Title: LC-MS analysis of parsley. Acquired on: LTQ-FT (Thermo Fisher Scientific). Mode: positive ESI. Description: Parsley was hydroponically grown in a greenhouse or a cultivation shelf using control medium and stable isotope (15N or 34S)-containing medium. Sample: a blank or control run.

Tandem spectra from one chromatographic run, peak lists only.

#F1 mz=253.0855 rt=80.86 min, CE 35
```
95.0370  3
96.9380  3
102.9700  3
108.8898  5
123.1670  4
124.1391  3
128.9184  12
129.9843  5
135.0483  3
147.0179  5
149.0895  5
151.0666  100
152.0903  13
154.0665  3
161.1020  3
177.1599  2
179.1398  3
182.0769  3
182.9509  3
185.1296  3
195.0573  9
196.1523  5
198.2276  2
210.0576  4
211.1279  11
212.9817  13
219.2027  16
225.1625  17
226.2013  6
235.1310  31
236.0563  24
237.2930  21
238.2450  19
239.1289  14
```

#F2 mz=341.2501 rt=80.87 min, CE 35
```
247.3025  3
307.3113  8
325.3041  100
```

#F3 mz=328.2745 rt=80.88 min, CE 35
```
97.1207  2
128.9669  6
130.0788  3
131.0357  2
140.8318  4
142.9800  2
155.0615  3
169.1857  3
214.2060  3
228.1201  4
250.2882  7
282.2329  5
287.2430  3
292.3060  5
308.1978  2
309.2839  20
310.2953  100
```

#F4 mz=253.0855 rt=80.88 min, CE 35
```
94.9729  3
102.9935  3
124.9891  3
127.9200  4
128.9589  17
140.9724  3
151.0032  100
152.0243  18
161.0901  5
167.1850  4
169.1904  10
181.1611  4
183.2072  6
190.9425  3
195.1378  5
197.0164  8
211.1837  8
212.0939  10
213.0838  8
217.1550  5
225.2453  27
226.0618  6
235.2446  19
236.2402  15
237.2612  15
238.0890  20
239.1669  8
251.1336  3
```

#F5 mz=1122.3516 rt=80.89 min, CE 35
```
322.0479  3
342.9611  4
442.1818  4
485.2596  9
554.5123  3
643.2373  2
645.7506  7
658.4100  2
667.0492  15
678.4487  3
728.2631  5
766.0607  4
767.2404  5
778.0856  12
779.3584  6
780.3673  4
790.1995  10
809.2405  4
858.2019  18
877.7917  7
878.4684  30
879.3466  17
890.1906  29
941.8779  3
969.9934  3
990.0823  100
991.1343  52
995.6318  4
1008.2633  6
1045.0930  5
1101.9630  2
```

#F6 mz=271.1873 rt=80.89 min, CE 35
```
93.0515  3
95.0902  10
123.1379  7
129.1026  4
141.1342  2
142.1141  3
145.1084  2
147.1179  7
155.0544  9
165.1688  9
169.0973  8
171.1115  7
173.1062  8
175.1618  4
189.1382  2
193.0893  2
197.0746  7
198.8275  2
206.1953  2
208.9748  4
211.2287  4
213.1708  3
215.1889  3
225.1210  4
227.2561  4
229.0919  7
230.0994  17
235.1566  6
243.1127  4
253.1976  100
```

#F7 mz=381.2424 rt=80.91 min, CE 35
```
345.3167  3
363.2259  100
364.2326  3
```

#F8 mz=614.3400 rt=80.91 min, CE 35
```
219.2643  7
259.2139  11
310.1017  5
311.1556  7
342.1846  6
381.3484  12
383.3304  7
395.7524  30
399.7590  12
408.6592  10
415.2759  10
433.3427  5
442.3411  12
454.4200  13
466.2447  7
479.4536  10
482.5646  11
509.6837  10
513.5467  8
514.4521  6
521.1270  6
539.1956  13
552.6288  9
558.5425  11
565.2750  10
566.9307  24
567.6274  30
570.2578  7
571.6868  17
573.2086  15
579.0894  24
593.0975  12
595.4286  44
596.3030  100
597.1932  30
604.6108  9
```

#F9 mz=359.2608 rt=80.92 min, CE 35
```
202.2114  3
247.2129  2
251.2737  14
298.6895  4
314.3577  3
317.3509  2
317.9858  2
323.3060  7
341.3446  100
349.9901  3
```

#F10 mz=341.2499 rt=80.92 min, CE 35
```
109.1030  2
247.1420  2
307.2719  7
325.3499  100
```

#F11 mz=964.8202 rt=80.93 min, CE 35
```
407.1497  20
633.6255  28
655.8628  12
662.3193  57
680.1340  47
699.1699  83
722.7668  7
844.2418  62
852.1463  19
868.4022  29
876.5018  26
891.7623  44
910.5519  15
914.8794  9
919.3178  100
926.4711  12
928.6708  71
929.2798  30
945.2905  11
947.2770  86
949.2324  22
```

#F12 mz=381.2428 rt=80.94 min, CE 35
```
335.2741  3
363.3063  100
371.9843  3
```

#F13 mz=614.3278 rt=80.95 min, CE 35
```
195.0867  9
253.0833  5
301.2056  8
306.2542  6
311.2742  7
346.0342  7
351.3098  9
395.9221  7
396.7024  16
401.1180  14
408.2684  9
423.3033  17
452.3630  7
474.2313  8
478.1174  8
481.2758  11
497.2550  7
499.4170  8
507.8877  9
509.3989  6
510.3300  6
539.5598  6
550.1635  9
553.6572  17
561.3713  7
567.7216  39
568.5988  8
571.4478  8
573.0665  6
576.2405  8
578.1804  14
579.2220  13
590.7664  20
592.4203  11
595.2932  66
596.4490  100
```

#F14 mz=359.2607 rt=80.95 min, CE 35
```
202.1605  3
209.1682  3
247.2604  6
250.8290  4
265.2814  7
296.3665  3
312.3817  2
315.3156  3
317.8632  3
323.3110  6
341.2929  100
350.2698  2
```

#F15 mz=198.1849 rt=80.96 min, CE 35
```
66.9680  18
69.0157  45
71.0762  10
72.0537  15
78.9971  30
80.9474  53
83.0147  94
84.8917  8
85.9654  22
87.9760  3
90.9470  4
93.0505  53
94.9777  55
97.0468  100
98.0879  6
99.9546  26
107.0173  63
111.0014  42
114.0360  32
121.0994  57
123.1058  15
124.0572  9
125.0702  32
126.0495  4
128.1440  22
135.0440  15
136.8729  4
138.1810  3
139.1220  15
142.0734  11
156.1560  17
156.8884  14
162.2004  3
163.1255  27
180.1394  27
181.1608  10
```

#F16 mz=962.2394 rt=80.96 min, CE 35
```
545.6517  7
618.7311  18
671.6933  21
683.5687  9
747.4411  9
763.0829  14
824.5818  29
827.3421  10
887.1385  15
907.4429  12
915.4896  13
918.1797  19
920.9804  9
925.6608  100
942.6687  7
943.4820  96
944.1796  49
```

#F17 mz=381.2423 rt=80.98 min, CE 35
```
335.3255  4
363.2812  100
371.4059  3
```

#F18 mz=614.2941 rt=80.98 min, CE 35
```
267.3217  29
287.1893  16
311.3293  7
352.9858  11
383.2003  8
396.7125  26
409.2596  8
443.1855  18
448.8427  10
472.3443  15
479.1740  9
484.8665  18
486.0187  8
509.4922  7
514.5869  11
522.1668  8
525.4915  10
526.4752  16
528.4141  9
538.8881  9
549.1642  10
550.7592  9
554.6559  8
555.3550  8
565.8735  20
568.6019  40
569.8526  16
576.6679  11
577.5391  16
578.3074  30
579.0347  12
581.7892  16
582.5182  8
588.9570  9
595.3837  93
596.2690  100
```

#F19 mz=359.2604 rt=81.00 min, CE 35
```
151.0525  3
187.1273  2
202.1170  2
247.2225  2
251.2702  10
265.2246  7
313.2957  3
323.3607  8
340.6562  75
341.3384  100
349.9399  2
350.7156  3
```

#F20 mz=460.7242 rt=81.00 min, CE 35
```
146.9524  7
192.9393  13
197.0756  6
206.9518  22
208.9920  22
237.2525  9
255.2927  11
263.1811  9
267.1229  8
271.2137  12
309.3250  9
313.9723  7
315.2123  9
373.2032  6
374.4005  9
379.2269  17
390.7681  8
392.8270  7
397.2393  51
398.3046  20
402.4389  9
407.3817  8
411.0146  10
414.2298  48
415.2317  12
419.3347  42
424.3981  11
429.2194  7
430.1118  6
433.0173  11
433.6718  6
437.6579  19
440.7740  16
442.1225  100
443.1595  77
450.4370  14
```

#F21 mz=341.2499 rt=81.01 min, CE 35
```
109.0310  3
120.9653  4
135.0916  6
136.1394  3
146.9979  3
149.0534  3
161.1604  4
173.0319  2
175.1242  2
203.0822  3
217.0660  3
231.1209  2
246.2495  2
247.2815  6
296.3445  2
305.2234  2
306.3798  3
323.2422  91
324.2579  100
```

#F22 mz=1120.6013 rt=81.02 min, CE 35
```
777.8137  12
808.6532  33
836.7573  13
840.0820  40
905.9354  22
908.9055  9
952.8319  33
965.1056  74
1008.2086  14
1076.9155  7
1088.4166  25
1089.4714  100
1093.0669  29
1102.9517  73
1106.2058  51
1107.3008  10
```

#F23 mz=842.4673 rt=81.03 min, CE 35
```
357.0806  2
358.9903  10
394.7587  3
405.2617  2
406.0552  7
417.2736  4
472.5341  2
489.0780  5
525.5221  5
555.4863  6
565.3880  4
605.1833  2
656.3015  10
686.3062  5
706.1290  9
728.9710  12
732.7343  5
737.3861  5
754.2337  4
759.2270  6
780.5475  11
796.1483  18
798.0698  11
803.3193  5
805.2104  20
814.5549  4
823.6108  40
824.4384  41
825.2354  100
826.7392  2
833.3486  13
```

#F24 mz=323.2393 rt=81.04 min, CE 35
```
94.9880  6
109.0924  7
121.1421  15
129.0902  6
133.0544  7
135.0541  8
143.0545  6
145.0641  10
147.0308  5
149.1814  13
156.9796  7
163.0922  8
165.0430  5
167.0038  6
169.0730  10
171.1621  5
175.1450  6
183.1716  10
185.0385  6
191.2289  5
195.1922  5
197.0533  4
205.1198  9
211.0511  6
213.1714  6
227.1199  12
245.2942  17
249.2086  5
263.2779  5
265.2290  18
277.2612  12
281.0774  13
282.1085  5
287.3272  26
305.3156  100
308.3110  15
```

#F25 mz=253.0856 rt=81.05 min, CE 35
```
95.0330  2
106.8816  2
108.9570  2
122.9767  4
128.9657  12
135.1539  4
141.1416  2
151.0531  100
152.0875  5
161.0085  2
165.0697  2
168.9760  3
171.0819  2
174.9999  5
176.9173  3
179.0671  7
180.8887  3
183.0767  2
185.1928  4
195.1388  6
197.1943  7
207.0051  7
209.2187  4
211.2584  7
217.2180  4
225.1019  12
231.7653  2
234.1828  3
235.1489  21
238.1953  11
```

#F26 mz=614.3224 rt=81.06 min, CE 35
```
266.2491  15
268.2314  19
274.2397  13
277.2015  21
283.1689  16
292.9412  19
325.3821  36
343.2533  13
351.3064  12
395.3315  18
396.3829  27
407.4327  15
441.2769  15
465.3956  12
467.5620  33
471.2184  16
512.0339  12
529.4459  14
553.2106  39
554.4221  12
560.2155  23
561.6414  22
569.6320  13
570.6393  13
573.1058  22
577.6323  22
579.4462  22
580.3308  13
581.4705  25
595.5098  81
596.3398  100
597.4349  13
598.0687  21
600.1945  23
600.9214  28
605.3926  22
```

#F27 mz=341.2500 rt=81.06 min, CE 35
```
107.0247  2
109.0211  3
121.0978  5
135.0623  4
146.9847  3
149.1661  3
161.1400  4
175.1145  3
203.0685  4
217.1727  2
231.0465  3
232.2276  2
248.2555  3
301.0899  2
306.1465  2
323.2915  94
324.2864  100
```

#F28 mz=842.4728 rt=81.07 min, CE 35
```
274.9743  6
285.0354  21
319.0015  3
329.1235  12
357.3937  5
358.6560  6
363.3265  4
391.1268  5
417.2186  9
520.7231  3
533.5254  3
560.2230  4
576.7668  3
589.4428  4
607.4987  2
611.7614  7
621.1404  3
696.4504  2
707.8865  4
723.6089  4
755.7800  5
762.5805  2
771.2781  3
778.1913  7
796.2399  11
798.6519  4
807.6708  5
814.7089  5
823.5068  14
824.2355  17
825.3625  100
```

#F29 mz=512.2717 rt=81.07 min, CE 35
```
238.1965  20
250.1934  7
252.1598  9
257.2424  13
282.2956  9
294.0455  21
294.8067  10
299.2618  6
322.2897  8
344.2065  7
350.3353  6
369.2881  13
376.0619  8
380.0070  7
381.2230  17
408.0341  13
411.3032  14
423.1542  13
436.5167  18
438.2665  16
440.9457  8
442.6895  12
445.5104  6
448.0187  9
451.7036  10
458.4036  14
463.5294  11
467.7606  17
480.9322  7
487.1121  8
488.8386  7
489.5309  6
493.6948  100
494.3831  45
503.3347  29
504.4667  13
```

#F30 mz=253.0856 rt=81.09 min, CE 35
```
106.9633  2
118.9799  3
129.0092  15
141.0569  3
151.0005  100
152.0732  5
155.0893  3
160.9860  2
165.0728  3
167.1517  4
169.1155  4
175.0856  5
191.2355  3
192.9977  2
195.1081  4
197.1900  5
207.0709  2
209.1729  4
211.0706  4
211.9906  3
217.2046  5
223.0826  3
224.2070  4
225.1213  5
226.1080  2
235.0577  20
238.0343  18
239.0639  4
243.7787  2
```

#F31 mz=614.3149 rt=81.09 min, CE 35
```
191.2370  6
219.2663  10
240.1027  5
273.2397  9
291.3111  5
349.0475  6
354.0079  5
379.1954  6
381.1041  9
392.2307  9
396.4031  25
407.2470  7
437.1400  7
441.3533  21
463.2780  6
474.3946  6
481.7176  12
511.4891  14
515.5038  6
524.3680  6
526.1656  6
531.7885  9
536.6658  9
553.6647  12
555.4218  9
567.6129  33
568.5652  9
569.3852  12
570.1511  21
578.4681  8
581.7739  22
583.9802  8
585.5845  26
595.5922  100
596.5535  72
597.5239  12
```

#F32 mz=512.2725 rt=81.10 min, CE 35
```
168.0330  7
258.1133  7
266.3166  9
323.6729  4
340.4216  14
351.2949  4
353.1442  4
362.1098  8
377.1483  6
380.4050  5
383.3800  6
384.2641  4
401.4092  7
404.0891  11
439.9858  11
448.4092  19
451.3339  14
452.1900  5
452.9316  4
454.3474  7
466.1699  14
467.9908  6
469.1265  7
470.9990  8
475.4893  6
476.8309  17
482.5402  10
484.2234  4
489.3303  6
490.2264  7
492.0913  5
493.6743  26
494.4160  100
495.0978  40
499.8173  3
503.0068  9
```

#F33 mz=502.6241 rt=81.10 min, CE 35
```
180.0040  5
210.9875  6
236.8848  8
262.8730  6
291.0106  9
315.3132  7
334.2285  20
335.1167  5
344.4102  7
351.1127  16
353.2886  14
355.1108  7
361.2361  6
365.4090  7
367.8158  11
384.4468  8
413.1349  27
415.0573  7
417.2478  8
433.2852  28
438.9862  13
444.5272  7
447.1724  11
453.4269  18
457.2766  18
458.4663  6
466.2856  14
466.9390  28
468.5748  6
472.2967  6
474.9209  16
477.5465  7
480.9493  19
484.3047  100
485.4377  30
487.1609  10
```

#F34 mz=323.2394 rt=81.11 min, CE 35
```
93.1178  6
95.0783  7
105.0909  8
109.0614  9
121.0771  15
122.9906  7
131.0363  8
133.0960  7
135.0584  14
149.0738  16
153.0956  11
165.1004  6
167.0754  9
169.1491  20
171.2005  8
173.0089  10
181.0791  8
182.9933  25
185.0701  6
195.2298  11
197.1620  10
207.0738  6
221.0525  7
223.1613  6
235.2621  10
247.2789  23
265.0946  13
267.2488  16
268.0368  10
277.2372  15
281.1734  10
281.9720  7
287.2423  11
295.2397  6
305.3096  100
308.2407  21
```

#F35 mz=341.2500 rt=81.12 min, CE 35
```
109.0425  2
121.0806  3
135.0889  4
161.0167  2
247.3067  4
323.2575  100
```

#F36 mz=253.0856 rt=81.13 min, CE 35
```
95.0145  2
98.9613  2
123.0810  4
129.0554  8
129.9951  4
141.0158  4
147.0377  3
150.9533  100
152.1636  6
155.1393  3
167.1017  2
175.0457  4
176.9800  4
178.9228  8
182.2130  3
189.1036  2
197.0841  7
207.1510  4
209.1818  7
212.1223  3
217.2705  7
225.1526  12
231.9082  3
235.1283  39
238.1699  17
```

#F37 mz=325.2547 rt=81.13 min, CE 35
```
109.0168  2
143.0109  2
155.0118  2
157.0723  3
166.9756  2
169.0083  2
185.0078  3
195.0203  2
212.1891  3
213.0479  3
237.0917  2
247.3106  12
249.1306  3
267.2776  5
268.1648  38
269.2030  100
307.2477  28
```

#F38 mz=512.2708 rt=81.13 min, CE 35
```
229.1887  10
263.0453  26
280.2651  10
303.2217  10
307.3546  31
311.9688  27
350.2206  16
364.2479  14
365.1611  16
367.2321  17
405.3182  22
410.3380  10
412.0732  14
420.8010  24
423.2412  31
425.2401  12
436.2724  16
442.2859  47
450.4509  13
453.3051  33
456.5352  20
463.4587  22
466.4332  29
467.3399  14
468.1880  10
469.3802  12
471.0307  16
475.7147  14
479.1969  11
483.1922  27
485.0981  28
488.6708  22
493.4923  99
494.3566  100
495.2999  25
503.5857  29
```

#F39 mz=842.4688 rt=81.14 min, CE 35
```
271.1506  4
329.1157  10
355.2070  6
372.9030  18
381.3507  4
395.2691  2
469.4658  4
470.3063  3
477.5609  4
488.9024  5
513.4163  5
621.2211  9
628.3659  2
659.5625  3
665.0701  7
681.7785  5
708.4395  10
712.0698  5
722.4374  4
725.9103  2
742.4615  12
746.7689  6
769.1268  3
785.7260  14
796.2748  33
797.6364  15
801.9663  2
805.7510  16
806.6483  8
811.1187  9
813.8949  4
814.7654  10
818.7941  7
821.5297  28
824.8293  100
825.4783  70
```

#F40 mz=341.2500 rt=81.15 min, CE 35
```
109.0635  2
120.9863  3
135.0728  4
149.0620  2
161.0549  2
217.1522  2
231.1920  2
305.3611  2
323.3577  100
```
